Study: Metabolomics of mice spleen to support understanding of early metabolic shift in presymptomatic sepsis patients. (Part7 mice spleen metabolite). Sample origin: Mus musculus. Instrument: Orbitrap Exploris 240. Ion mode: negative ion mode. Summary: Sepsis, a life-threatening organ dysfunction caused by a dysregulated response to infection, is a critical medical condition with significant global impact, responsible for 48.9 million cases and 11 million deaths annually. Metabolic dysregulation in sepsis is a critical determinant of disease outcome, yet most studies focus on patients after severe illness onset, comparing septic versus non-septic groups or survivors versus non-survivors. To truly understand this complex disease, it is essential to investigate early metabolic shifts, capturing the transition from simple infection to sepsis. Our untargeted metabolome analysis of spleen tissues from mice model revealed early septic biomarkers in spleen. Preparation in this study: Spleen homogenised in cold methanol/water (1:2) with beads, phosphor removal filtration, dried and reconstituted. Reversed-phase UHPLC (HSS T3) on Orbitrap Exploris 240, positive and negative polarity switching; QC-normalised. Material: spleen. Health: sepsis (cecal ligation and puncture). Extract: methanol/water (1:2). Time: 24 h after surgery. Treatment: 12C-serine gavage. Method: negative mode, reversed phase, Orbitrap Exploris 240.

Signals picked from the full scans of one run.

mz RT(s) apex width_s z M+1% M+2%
481.236 327 5.6e4 3 - - -
297.058 327 5.5e4 3 - - -
366.064 327 5.4e4 3 - - -
430.181 327 4.9e4 3 - - -
213.088 328 4.1e5 3 - - -
245.114 328 3.3e5 3 - - -
379.024 328 2.1e5 3 - - -
378.016 328 1.6e5 3 - - -
258.146 328 1.3e5 3 - - -
403.964 328 1.2e5 3 - - -
367.987 328 1.0e5 3 - - -
390.037 328 9.1e4 3 - - -
347.086 328 6.4e4 3 - - -
368.994 328 5.2e4 3 - - -
162.839 329 4.4e5 10 - - -
359.183 329 2.4e5 3 - - -
336.859 329 2.4e5 24 1 10 -
164.836 329 1.4e5 10 - - -
153.900 329 7.0e4 8 - - -
338.184 329 5.3e4 3 - - -
340.128 329 7.1e4 3 - - -
346.162 329 4.9e4 8 - - -
272.125 330 1.6e5 3 - - -
416.252 330 1.5e5 3 - - -
273.055 330 1.4e5 3 - - -
475.983 330 1.2e5 3 - - -
299.992 330 1.0e5 3 - - -
326.060 330 7.4e4 3 - - -
363.050 330 7.1e4 4 - - -
706.906 330 7.1e4 3 - - -
265.083 330 6.2e4 3 - - -
445.175 331 4.7e5 3 1 23 -
490.174 331 4.2e5 3 - - -
308.024 331 3.0e5 3 - - -
640.253 331 2.9e5 3 - - -
459.210 331 2.1e5 3 - - -
297.995 331 1.4e5 3 - - -
638.363 331 1.3e5 3 - - -
352.101 331 1.3e5 3 - - -
463.982 331 1.0e5 3 - - -
310.021 331 9.3e4 3 - - -
443.161 331 9.3e4 3 - - -
776.359 331 9.1e4 3 - - -
394.162 331 8.2e4 3 - - -
360.177 331 7.0e4 3 - - -
199.007 331 6.9e4 8 - - -
467.124 331 6.7e4 3 - - -
240.110 331 6.5e4 3 - - -
302.080 331 6.3e4 3 - - -
414.212 331 4.1e5 3 1 24 -
125.036 331 1.9e5 3 - - -
154.089 331 1.3e5 3 - - -
513.162 331 1.3e5 3 - - -
242.080 331 1.1e5 3 - - -
171.116 331 1.1e5 3 - - -
405.073 331 1.0e5 4 - - -
288.157 331 9.0e4 3 - - -
300.066 331 8.8e4 3 - - -
424.021 331 8.5e4 3 - - -
511.134 331 6.8e4 3 - - -
180.034 331 6.6e4 7 - - -
110.976 331 5.3e4 6 - - -
151.051 331 5.3e4 3 - - -
357.052 332 3.7e5 3 1 17 21
536.085 332 3.0e5 3 - - -
367.945 332 2.7e5 4 1 16 -
329.057 332 2.1e5 3 - - -
267.080 332 2.0e5 4 - - -
399.083 332 1.7e5 5 - - -
486.939 332 1.1e5 2 - - -
401.925 332 1.1e5 2 - - -
384.010 332 9.4e4 4 - - -
388.173 332 9.2e4 3 - - -
341.008 332 8.6e4 3 - - -
331.115 332 7.7e4 3 - - -
455.214 332 7.3e4 5 - - -
321.067 332 6.7e4 3 - - -
266.083 332 6.2e4 3 - - -
403.922 332 5.7e4 3 - - -
331.053 332 5.2e4 3 - - -
203.087 332 4.9e4 6 - - -
332.183 333 1.1e5 3 - - -
401.216 333 1.1e5 3 - - -
301.152 333 6.3e4 5 - - -
373.981 333 6.0e4 3 - - -
436.118 333 4.6e5 3 1 38 -
371.266 333 2.8e5 3 - - -
482.124 333 2.5e5 3 - - -
274.141 333 2.0e5 3 - - -
495.050 333 1.5e5 2 - - -
555.191 333 8.7e4 3 - - -
453.170 333 6.2e4 3 - - -
328.151 333 5.7e4 3 - - -
351.005 334 3.8e5 3 - - -
289.945 334 3.8e5 3 1 12 66
147.045 334 3.4e5 3 - - -
426.072 334 2.5e5 3 - - -
497.063 334 2.5e5 3 - - -
601.197 334 2.3e5 3 - - -
375.225 334 2.1e5 3 - - -
318.010 334 2.1e5 3 - - -
365.196 334 2.0e5 3 - - -
329.219 334 1.8e5 3 - - -
318.167 334 1.7e5 3 - - -
661.134 334 1.7e5 2 - - -
213.124 334 1.7e5 27 - - -
496.055 334 1.5e5 4 - - -
232.059 334 1.2e5 3 - - -
229.937 334 1.0e5 5 - - -
294.030 334 9.7e4 3 - - -
381.155 334 9.3e4 4 - - -
185.947 334 8.6e4 5 - - -
253.968 334 8.4e4 3 - - -
143.952 334 8.4e4 3 - - -
575.006 334 8.3e4 3 - - -
420.034 334 8.0e4 3 - - -
157.931 334 7.7e4 4 - - -
723.308 334 6.8e4 4 - - -
374.049 334 6.4e4 3 - - -
464.045 334 5.4e4 3 - - -
205.035 334 5.3e4 3 - - -
371.193 334 5.3e4 3 - - -
326.993 334 5.2e4 5 - - -
443.213 334 5.2e4 7 - - -
713.223 335 4.1e5 3 1 36 -
265.004 335 4.0e5 4 - - -
697.347 335 3.5e5 3 1 47 -
244.130 335 3.2e5 3 1 10 -
467.933 335 2.9e5 3 1 30 -
418.039 335 2.7e5 3 - - -
542.061 335 2.0e5 4 1 29 -
302.172 335 2.0e5 3 - - -
810.339 335 1.5e5 3 - - -
388.040 335 1.2e5 3 - - -
388.199 335 1.2e5 2 - - -
254.976 335 1.0e5 3 - - -
377.989 335 8.9e4 4 - - -
371.241 335 8.4e4 3 - - -
312.951 335 8.4e4 4 - - -
322.980 335 8.0e4 4 - - -
315.167 335 7.9e4 3 - - -
472.077 335 7.3e4 3 - - -
245.097 335 7.2e4 21 - - -
308.007 335 7.0e4 3 - - -
280.041 335 6.1e4 3 - - -
395.170 335 5.9e4 4 - - -
297.939 335 5.7e4 3 - - -
301.933 335 5.2e4 3 - - -
676.188 335 4.3e5 2 - - -
501.080 335 4.1e5 3 1 39 35
361.105 335 3.6e5 3 - - -
302.136 335 2.8e5 3 - - -
337.008 335 1.9e5 3 - - -
347.037 335 1.6e5 3 - - -
584.121 335 1.4e5 3 - - -
359.193 335 1.1e5 3 - - -
455.932 335 8.8e4 4 - - -
367.960 335 8.6e4 3 - - -
355.000 335 8.6e4 5 - - -
315.100 335 7.5e4 3 - - -
306.999 335 6.3e4 4 - - -
363.081 335 6.3e4 3 - - -
553.293 336 3.7e5 3 2 46 -
371.977 336 2.2e5 3 - - -
544.293 336 1.8e5 3 1 29 -
298.965 336 1.4e5 5 - - -
373.974 336 1.3e5 3 - - -
372.985 336 1.0e5 3 - - -
346.029 336 1.0e5 3 - - -
374.982 336 8.3e4 4 - - -
390.039 336 7.8e4 3 - - -
471.294 336 6.7e4 2 - - -
637.369 336 6.2e4 4 - - -
586.118 336 5.9e4 3 - - -
600.373 336 5.5e4 3 - - -
322.154 337 2.0e5 3 - - -
349.173 337 1.2e5 3 - - -
415.231 337 7.0e4 3 - - -
258.146 337 4.2e5 3 1 10 -
125.873 337 2.7e5 5 - - -
137.899 337 2.0e5 5 - - -
155.874 337 1.8e5 25 - - -
809.381 337 9.0e4 3 1 49 -
134.988 337 7.8e4 16 - - -
123.902 337 7.5e4 5 - - -
346.047 338 3.9e5 3 - - -
336.018 338 3.0e5 3 - - -
207.931 338 2.1e5 17 - - -
346.209 338 1.6e5 3 - - -
325.990 338 1.5e5 3 - - -
187.861 338 1.2e5 5 - - -
316.151 338 1.2e5 5 - - -
157.872 338 1.2e5 38 - - -
338.015 338 9.7e4 3 - - -
327.987 338 9.3e4 3 - - -
136.863 338 9.1e4 5 - - -
301.049 338 8.9e4 3 - - -
300.204 338 8.6e4 3 - - -
780.922 338 7.7e4 3 2 81 -
766.350 338 7.6e4 3 - - -
